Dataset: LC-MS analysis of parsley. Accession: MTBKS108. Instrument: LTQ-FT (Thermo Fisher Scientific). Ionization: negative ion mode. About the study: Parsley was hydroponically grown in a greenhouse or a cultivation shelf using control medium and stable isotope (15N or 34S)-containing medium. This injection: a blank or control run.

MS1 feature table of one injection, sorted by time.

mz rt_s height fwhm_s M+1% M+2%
565.6085 5405 9.7e2 43 - -
251.2450 5405 9.0e2 52 - -
481.3512 5405 8.5e2 71 - -
678.5519 5405 8.4e2 22 - -
398.2577 5405 7.3e2 24 - -
345.4584 5408 1.2e3 43 - -
1129.4215 5408 1.1e3 158 - -
520.0899 5408 1.1e3 32 - -
481.4589 5408 8.0e2 35 - -
517.9688 5410 1.7e3 783 - -
445.2388 5410 1.3e3 78 - -
455.2675 5410 9.3e2 40 - -
502.4975 5410 8.5e2 24 - -
960.9724 5410 8.3e2 24 - -
368.4917 5413 1.2e3 43 - -
257.2121 5413 1.1e3 43 - -
552.7317 5416 2.5e3 38 - -
313.2384 5416 2.0e3 100 - -
271.2278 5416 1.4e3 101 - -
325.1402 5416 1.0e3 49 - -
519.3387 5416 9.9e2 89 - -
1351.4743 5416 8.9e2 43 - -
311.2228 5416 8.1e2 49 - -
325.1470 5419 9.4e2 27 - -
515.8659 5419 8.3e2 19 - -
559.8898 5419 8.1e2 19 - -
383.2566 5419 7.5e2 35 - -
750.9941 5421 1.3e3 866 - -
232.9244 5421 1.0e3 41 - -
552.7095 5421 8.8e2 22 - -
271.2276 5424 1.4e3 11 - -
425.1873 5424 1.3e3 45 - -
375.2571 5424 8.8e2 43 - -
325.1432 5424 7.5e2 22 - -
313.2383 5427 1.9e3 152 - -
944.9401 5427 9.6e2 33 - -
232.9247 5429 1.1e3 82 - -
276.3689 5429 9.3e2 30 - -
225.0620 5429 7.7e2 35 - -
347.2436 5429 7.6e2 30 - -
390.2765 5429 7.1e2 14 - -
297.2434 5432 1.9e3 30 - -
563.2492 5432 7.2e2 11 - -
325.1344 5435 1.3e3 44 - -
492.1263 5435 1.1e3 14 - -
425.1733 5435 1.1e3 36 - -
460.6037 5435 9.0e2 38 - -
614.1202 5438 1.4e3 38 - -
450.7897 5438 9.7e2 278 - -
517.2607 5438 8.0e2 14 - -
789.5946 5440 2.2e3 33 - -
1105.4248 5440 1.9e3 27 - -
502.4756 5440 1.7e3 27 - -
345.4540 5440 1.4e3 19 - -
368.4843 5440 1.4e3 25 - -
960.9702 5440 9.2e2 44 - -
394.8071 5440 9.2e2 68 - -
251.2405 5440 8.0e2 16 - -
559.0181 5440 7.9e2 22 - -
263.2046 5440 7.2e2 33 - -
380.9765 5443 1.5e3 66 - -
552.7225 5446 2.6e3 38 - -
474.9629 5446 1.5e3 41 - -
747.8712 5446 9.6e2 25 - -
425.1796 5446 9.2e2 60 - -
358.2497 5446 9.0e2 24 - -
485.2824 5446 8.3e2 136 - -
522.9645 5448 1.3e3 36 - -
544.9663 5448 9.6e2 94 - -
452.2320 5448 8.3e2 30 - -
517.8442 5448 7.6e2 19 - -
694.9552 5448 7.5e2 22 - -
399.2514 5451 1.2e3 117 - -
521.0959 5451 9.4e2 66 - -
330.9793 5451 8.7e2 25 - -
518.2173 5451 8.2e2 47 - -
690.9079 5454 2.6e3 72 - -
454.2689 5454 1.1e3 22 - -
994.9380 5454 7.6e2 41 - -
467.2320 5457 1.8e3 203 - -
404.2551 5457 9.0e2 49 - -
563.2500 5457 7.4e2 19 - -
397.2545 5460 2.6e3 108 - -
329.2336 5460 1.2e3 22 - -
379.2440 5460 1.1e3 83 - -
353.2151 5460 9.0e2 25 - -
347.2437 5462 1.0e3 41 - -
444.2453 5462 7.7e2 17 - -
454.2740 5465 2.2e3 60 - -
438.2528 5465 1.3e3 33 - -
339.2361 5468 1.7e3 103 - -
1165.9887 5468 1.1e3 33 - -
390.2758 5468 7.2e2 19 - -
614.1634 5471 2.6e3 14 - -
1105.4781 5471 2.3e3 39 - -
325.1461 5471 9.7e2 33 - -
375.2934 5471 8.8e2 160 - -
749.4298 5471 6.9e2 28 - -
1381.7879 5473 2.0e3 75 - -
502.4887 5473 1.7e3 44 - -
